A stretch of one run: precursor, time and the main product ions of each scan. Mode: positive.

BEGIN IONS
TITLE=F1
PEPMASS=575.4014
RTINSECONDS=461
130.0935 56
235.1292 81
340.8135 71
356.9129 100
417.3506 57
441.3105 79
453.1443 70
486.3112 60
488.9218 58
505.8330 62
END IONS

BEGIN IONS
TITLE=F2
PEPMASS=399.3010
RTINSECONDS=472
154.1036 100
199.0274 66
277.8173 91
287.1332 87
299.1550 86
359.1987 73
360.2481 84
363.2121 68
365.1370 68
396.9979 75
END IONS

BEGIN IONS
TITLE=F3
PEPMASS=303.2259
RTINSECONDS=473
123.1169 51
133.1041 30
135.1187 26
149.1319 30
201.1653 38
247.1730 33
257.2262 100
258.2332 28
285.2206 41
301.1717 23
END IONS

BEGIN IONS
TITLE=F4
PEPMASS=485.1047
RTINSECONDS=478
158.9666 4
259.1109 6
266.1520 4
350.8842 4
388.1798 4
445.9359 5
482.2414 5
482.3134 4
483.3135 5
485.1110 100
END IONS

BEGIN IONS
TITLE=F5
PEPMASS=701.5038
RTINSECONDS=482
158.9650 42
296.8668 31
362.9270 36
398.8841 25
424.8246 33
430.9149 100
550.1481 26
589.2249 26
670.4979 31
696.5455 25
END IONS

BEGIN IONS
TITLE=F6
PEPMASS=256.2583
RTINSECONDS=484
113.1373 81
123.0764 76
130.1255 86
133.1053 100
134.9394 76
143.0694 92
178.9888 78
212.1422 90
215.1532 90
219.2097 81
END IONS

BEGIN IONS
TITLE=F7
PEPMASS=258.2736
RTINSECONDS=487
90.0271 38
113.1368 38
120.9893 40
135.1145 38
159.9944 54
178.9903 57
188.9868 46
224.1633 37
232.9279 38
256.2614 100
END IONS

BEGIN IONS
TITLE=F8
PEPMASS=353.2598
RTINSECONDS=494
99.0628 44
233.9411 54
257.1446 40
312.8967 41
313.2843 50
321.3141 57
324.1746 54
331.3021 100
351.2103 71
351.2491 71
END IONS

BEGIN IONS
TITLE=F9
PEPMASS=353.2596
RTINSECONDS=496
127.1007 52
129.0738 55
183.1018 55
233.1017 56
282.2203 55
313.2896 53
313.8868 69
331.3012 90
335.2913 61
351.2532 100
END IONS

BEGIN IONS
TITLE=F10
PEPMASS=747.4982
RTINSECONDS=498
132.9856 46
158.9618 79
226.9510 56
430.9423 48
441.3251 46
469.2878 51
536.3149 100
556.7734 50
660.7259 50
692.5326 49
END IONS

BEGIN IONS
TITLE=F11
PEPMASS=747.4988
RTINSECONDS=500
184.0755 60
226.9514 84
243.9408 58
317.2141 62
448.8122 77
536.3185 100
537.3485 79
538.3373 64
576.7213 61
630.4669 65
END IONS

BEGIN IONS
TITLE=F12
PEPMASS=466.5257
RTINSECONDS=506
135.0499 46
161.9516 60
194.9432 56
217.1246 47
239.0307 49
262.9213 47
266.2007 52
353.2746 100
419.1530 51
464.2604 45
END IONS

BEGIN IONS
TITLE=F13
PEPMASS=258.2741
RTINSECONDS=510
105.0702 46
126.8675 50
161.1324 34
165.1361 47
182.9727 35
189.1297 37
202.9837 38
240.2629 43
256.2627 84
256.2950 100
END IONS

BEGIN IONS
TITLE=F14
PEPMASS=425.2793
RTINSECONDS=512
204.0798 78
282.2205 76
337.0833 98
384.2198 83
385.2724 81
394.7569 85
402.8972 80
422.2625 100
423.2198 85
423.7711 80
END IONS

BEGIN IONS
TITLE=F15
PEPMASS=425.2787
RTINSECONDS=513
271.1504 53
288.9247 100
337.2737 47
354.8669 59
407.7822 45
418.7306 64
423.1522 50
423.2808 92
423.4396 48
423.7786 47
END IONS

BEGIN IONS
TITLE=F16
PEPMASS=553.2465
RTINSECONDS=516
202.0092 6
249.1017 7
327.1880 10
365.2137 6
419.1818 9
439.2534 6
486.9120 6
509.4163 6
540.4387 7
553.2527 100
END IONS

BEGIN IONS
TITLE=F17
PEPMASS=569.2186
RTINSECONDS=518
158.9621 37
226.9530 100
237.1090 27
241.0481 32
294.9406 26
317.1576 32
362.9326 77
430.9037 25
430.9802 28
465.3131 26
END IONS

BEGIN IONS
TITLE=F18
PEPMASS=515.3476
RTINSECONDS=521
222.1393 9
226.9565 12
242.9259 8
243.9405 11
275.1501 9
276.9258 9
351.2950 10
400.1970 9
513.3517 9
515.3541 100
END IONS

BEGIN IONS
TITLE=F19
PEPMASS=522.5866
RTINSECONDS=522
226.9525 75
235.1365 53
281.2121 60
288.9140 74
292.9232 52
417.2538 48
419.3039 57
468.9053 48
518.8398 100
520.3912 56
END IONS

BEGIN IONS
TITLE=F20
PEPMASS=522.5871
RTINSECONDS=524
184.0673 44
277.0715 41
320.8684 49
336.9407 49
412.9019 41
418.2927 58
489.2870 43
489.3222 52
520.3267 57
520.4014 100
END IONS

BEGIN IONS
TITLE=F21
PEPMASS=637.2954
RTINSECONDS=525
151.0158 11
239.0448 14
337.0238 34
393.0875 33
430.9044 10
470.1213 17
525.1731 23
581.2427 34
583.2505 9
637.3033 100
END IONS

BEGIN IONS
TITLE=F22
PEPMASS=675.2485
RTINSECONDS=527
158.0520 10
160.0929 10
226.9489 26
327.1735 10
393.0913 22
581.2413 28
637.3052 100
638.2994 18
639.3158 11
675.2579 27
END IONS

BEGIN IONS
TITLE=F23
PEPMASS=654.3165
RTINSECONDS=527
171.1203 28
430.2687 31
439.2992 32
469.1139 33
525.1814 100
581.2460 51
582.2639 43
637.3054 75
638.3043 55
638.3814 31
END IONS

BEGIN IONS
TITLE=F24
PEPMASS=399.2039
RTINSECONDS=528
231.1336 36
308.6757 37
356.1497 90
356.7998 40
365.1407 75
367.6537 76
368.1457 39
376.0419 47
376.6578 100
390.6507 40
END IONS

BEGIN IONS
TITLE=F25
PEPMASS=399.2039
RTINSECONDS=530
226.9434 8
242.8460 9
251.0496 7
277.2598 7
301.1441 8
334.2819 9
344.7630 9
365.1410 11
376.7673 8
399.2090 100
END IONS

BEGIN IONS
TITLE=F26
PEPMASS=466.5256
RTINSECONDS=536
93.0687 94
158.9721 89
242.2919 96
264.9235 85
284.2909 100
319.2629 85
353.2692 83
355.2607 87
430.9265 100
464.2275 85
END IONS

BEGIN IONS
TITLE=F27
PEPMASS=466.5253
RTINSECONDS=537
264.9208 86
270.3159 86
301.2183 76
309.9931 72
393.8728 76
399.1001 98
413.2998 86
430.2624 91
431.7747 86
442.1550 100
END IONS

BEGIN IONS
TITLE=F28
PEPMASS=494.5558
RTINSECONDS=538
181.1279 28
226.9506 100
242.2795 39
283.1812 26
356.9132 28
362.6704 28
373.7188 25
379.2179 24
461.2988 28
492.5685 25
END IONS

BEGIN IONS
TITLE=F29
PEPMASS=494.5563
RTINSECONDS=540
149.0972 41
156.9954 37
220.9275 35
226.9517 100
235.1261 33
298.1368 37
320.8718 33
381.2936 46
413.1848 35
425.7970 35
END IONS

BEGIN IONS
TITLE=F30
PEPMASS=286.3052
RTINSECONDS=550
148.9605 5
149.0723 4
269.2873 5
279.9934 5
284.2939 100
END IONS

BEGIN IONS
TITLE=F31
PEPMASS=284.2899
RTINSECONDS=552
113.0967 84
123.1179 71
126.9659 80
167.1419 74
205.0643 82
209.1344 89
218.8142 87
231.0456 94
247.2374 89
260.1499 100
END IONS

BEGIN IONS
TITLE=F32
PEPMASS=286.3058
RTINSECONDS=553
72.9517 8
127.1186 12
160.9706 10
177.1028 8
220.9348 16
261.8867 10
268.2982 13
284.2955 100
END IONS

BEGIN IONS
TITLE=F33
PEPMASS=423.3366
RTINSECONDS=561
125.0269 61
216.9255 76
219.0324 66
220.9364 100
264.1688 66
270.9763 63
295.1888 74
301.1826 77
384.2649 63
420.7279 71
END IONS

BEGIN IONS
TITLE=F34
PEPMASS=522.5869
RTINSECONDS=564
148.1122 57
165.0491 77
193.0834 54
252.8667 87
270.3105 100
393.9544 55
454.1616 59
476.3031 59
489.1329 53
520.5720 91
END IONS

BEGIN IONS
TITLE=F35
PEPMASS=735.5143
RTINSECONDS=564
173.2202 8
268.1302 12
381.2843 7
382.3017 7
494.5666 7
524.3366 72
525.3383 18
527.3402 7
733.4343 8
735.5240 100
END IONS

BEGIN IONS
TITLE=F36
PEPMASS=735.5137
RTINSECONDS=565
158.9719 5
226.9533 7
453.7673 6
506.3314 6
507.3068 6
524.3348 100
525.3364 38
526.3322 8
664.4611 5
731.4253 6
END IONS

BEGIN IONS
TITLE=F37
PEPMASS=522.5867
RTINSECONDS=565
252.8889 82
271.1371 88
296.9389 86
339.8625 80
370.9609 84
381.3212 94
388.8631 80
457.3016 92
507.4009 86
520.5822 100
END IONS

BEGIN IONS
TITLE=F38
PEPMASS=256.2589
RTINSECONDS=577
111.1201 100
133.1003 75
143.0048 95
155.1430 79
157.0827 68
164.1552 74
164.9390 67
170.0105 75
189.1623 77
243.0541 89
END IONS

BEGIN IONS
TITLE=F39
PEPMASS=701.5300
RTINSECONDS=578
128.9537 19
226.9504 71
362.9287 37
370.0326 20
430.9135 100
490.3477 93
491.3480 23
498.9124 26
566.8879 29
699.4725 21
END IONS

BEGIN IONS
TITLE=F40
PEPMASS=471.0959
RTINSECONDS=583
116.0523 24
128.1466 11
129.1444 12
172.1163 100
172.1406 11
173.1171 16
395.1624 15
415.2361 12
467.5351 14
468.5419 40
END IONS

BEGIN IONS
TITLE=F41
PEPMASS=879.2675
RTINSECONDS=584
172.1173 12
226.9535 5
286.0388 6
288.0332 5
471.1067 100
472.1109 34
473.1043 84
474.1023 12
475.0984 11
522.5986 7
END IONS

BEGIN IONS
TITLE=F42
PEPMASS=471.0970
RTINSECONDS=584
116.0532 28
172.1164 100
173.1178 31
174.1114 18
286.0356 13
288.0339 12
323.7989 9
357.1451 11
443.5194 9
468.5415 12
END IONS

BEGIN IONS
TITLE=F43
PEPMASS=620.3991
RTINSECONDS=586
156.1336 6
220.1292 5
434.3943 5
485.7967 5
610.8107 6
617.9277 10
618.4265 10
618.4678 9
618.5468 7
620.4081 100
END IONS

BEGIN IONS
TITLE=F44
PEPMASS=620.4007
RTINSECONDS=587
188.1011 5
226.9448 6
256.2636 4
263.1221 5
298.1668 4
320.1795 5
356.2763 4
617.9299 6
618.4294 7
620.4091 100
END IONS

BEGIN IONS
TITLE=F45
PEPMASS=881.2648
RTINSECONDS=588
172.1142 19
173.1203 9
226.9516 9
471.1044 100
472.1054 20
473.1021 53
474.1019 15
608.8732 10
610.7950 10
797.7847 9
END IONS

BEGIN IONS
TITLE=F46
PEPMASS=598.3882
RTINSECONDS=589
133.0862 6
158.9627 9
226.9507 8
472.8111 6
551.2951 6
587.4055 8
595.3605 6
595.9221 15
596.6201 6
598.3953 100
END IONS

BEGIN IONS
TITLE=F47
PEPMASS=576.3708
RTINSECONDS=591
178.0996 52
226.9509 46
234.8941 57
442.8739 49
488.4491 47
510.9740 49
565.8772 65
567.2321 48
573.4034 70
574.3886 100
END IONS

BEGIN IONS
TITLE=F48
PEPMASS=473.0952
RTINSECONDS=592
116.0536 7
162.1111 5
172.1157 29
200.9495 8
224.1158 6
302.3506 6
408.7862 5
471.1028 100
471.2611 7
471.3285 11
END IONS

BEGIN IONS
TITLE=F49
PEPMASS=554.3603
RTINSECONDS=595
221.1196 61
252.8727 63
472.3319 54
519.8267 63
543.3930 80
544.3785 47
551.6345 45
551.9040 50
552.4091 100
552.5121 51
END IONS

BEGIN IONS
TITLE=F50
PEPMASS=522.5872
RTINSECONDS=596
185.8966 50
237.8992 37
254.2857 33
270.3164 64
320.8651 47
381.2964 37
456.8382 32
474.3878 31
498.5920 33
520.5801 100
END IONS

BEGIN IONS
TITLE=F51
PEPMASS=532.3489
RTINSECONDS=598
329.2456 13
330.1933 7
341.3419 6
396.2401 7
403.2837 6
515.4113 7
521.3698 8
529.8840 8
530.3796 15
532.3558 100
END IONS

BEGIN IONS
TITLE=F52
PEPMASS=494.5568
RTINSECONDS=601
158.9714 29
226.9509 100
240.2751 39
243.2926 28
288.9214 43
362.9261 42
381.2983 39
383.3086 37
491.7894 40
492.5487 39
END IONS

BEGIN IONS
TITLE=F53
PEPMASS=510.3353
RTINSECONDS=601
226.9506 23
307.8083 9
380.2946 11
471.1122 10
474.4141 9
492.5440 13
499.8553 11
500.3731 10
508.5810 83
510.3422 100
END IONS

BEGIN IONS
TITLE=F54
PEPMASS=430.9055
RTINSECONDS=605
158.9637 35
226.9513 100
227.9545 8
228.0836 10
239.2393 9
244.9621 9
289.9313 9
320.8675 9
353.2769 14
357.3587 10
END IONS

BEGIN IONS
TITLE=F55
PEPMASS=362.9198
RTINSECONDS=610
90.9758 9
158.9632 57
225.8563 10
226.9510 100
286.3036 10
323.2143 10
334.7551 11
360.2515 19
361.1445 14
361.2467 17
END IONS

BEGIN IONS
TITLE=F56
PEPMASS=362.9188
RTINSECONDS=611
158.9644 24
212.2022 9
226.9507 100
227.0813 10
228.9567 12
236.1713 10
281.8588 9
356.2281 9
361.1550 15
361.2507 12
END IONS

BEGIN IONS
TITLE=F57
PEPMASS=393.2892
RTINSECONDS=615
149.0227 100
150.0282 5
151.0380 5
158.9624 7
167.0345 32
168.0326 5
220.0049 6
279.1533 7
317.2377 5
350.8091 5
END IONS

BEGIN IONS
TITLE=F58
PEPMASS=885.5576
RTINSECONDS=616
226.9505 12
413.2672 38
494.5625 70
495.3009 100
495.5641 29
496.3018 40
496.5711 12
609.2622 12
610.2667 10
885.5553 26
END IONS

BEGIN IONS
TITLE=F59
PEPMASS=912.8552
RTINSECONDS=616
158.9659 15
226.9509 26
306.8943 11
413.2611 19
522.5948 100
523.5994 27
524.6067 18
631.2499 11
842.7573 12
909.6725 11
END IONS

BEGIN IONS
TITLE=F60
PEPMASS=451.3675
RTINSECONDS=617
127.1138 4
194.0937 6
254.1400 4
268.8619 5
381.2912 8
413.2655 21
414.2656 9
419.4339 5
449.2789 5
451.3738 100
END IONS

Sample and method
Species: Cyanobacteria
Instrument: maXis
Preparation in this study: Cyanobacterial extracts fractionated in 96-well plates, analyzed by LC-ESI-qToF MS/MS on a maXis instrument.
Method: LC-ESI-qToF MS/MS, maXis
Project: Cyanobacteria
